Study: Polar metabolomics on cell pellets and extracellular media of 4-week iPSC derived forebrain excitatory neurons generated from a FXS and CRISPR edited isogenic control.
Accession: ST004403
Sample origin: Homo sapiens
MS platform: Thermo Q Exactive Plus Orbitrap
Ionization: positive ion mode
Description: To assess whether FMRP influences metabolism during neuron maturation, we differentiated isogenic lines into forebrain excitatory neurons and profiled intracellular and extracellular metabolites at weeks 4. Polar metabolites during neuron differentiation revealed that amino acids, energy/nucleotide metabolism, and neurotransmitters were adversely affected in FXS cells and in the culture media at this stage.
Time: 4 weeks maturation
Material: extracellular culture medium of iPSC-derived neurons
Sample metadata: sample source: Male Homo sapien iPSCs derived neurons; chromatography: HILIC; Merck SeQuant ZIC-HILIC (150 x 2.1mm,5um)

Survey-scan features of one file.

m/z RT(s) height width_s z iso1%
180.113 420 5.0e4 26 - -
186.961 420 4.6e4 17 - -
102.092 421 4.8e5 17 - -
113.071 421 4.8e5 27 - -
103.039 421 2.5e5 14 - -
316.046 421 1.4e5 22 - -
170.118 421 1.2e5 55 - -
134.118 421 1.0e5 50 - -
166.065 421 9.6e4 24 - -
221.075 421 8.1e4 14 - -
212.033 421 8.0e4 13 - -
168.946 421 7.4e4 10 - -
137.065 421 7.1e4 22 - -
329.064 421 6.5e4 17 - -
191.093 421 6.3e4 26 - -
188.092 421 6.0e4 47 - -
314.269 421 5.8e4 11 - -
139.098 421 5.7e4 43 - -
78.956 421 4.7e4 7 - -
101.035 421 4.6e4 9 - -
144.928 423 2.9e5 14 - -
180.044 423 1.1e5 20 - -
186.944 423 1.1e5 11 - -
132.056 423 8.0e4 47 - -
165.102 423 7.6e4 33 - -
87.045 423 7.5e4 11 - -
176.092 423 6.4e4 17 - -
201.160 423 6.3e4 23 - -
212.165 423 4.7e4 26 - -
132.106 423 4.5e4 10 - -
129.139 424 2.0e5 29 - -
154.990 424 9.9e4 6 - -
103.087 424 9.5e4 27 - -
84.056 424 8.9e4 53 - -
234.918 424 7.8e4 11 - -
708.510 424 7.1e4 26 - -
115.051 424 6.8e4 43 - -
108.056 424 6.5e4 32 - -
317.044 424 5.9e4 14 - -
356.075 424 5.1e4 19 - -
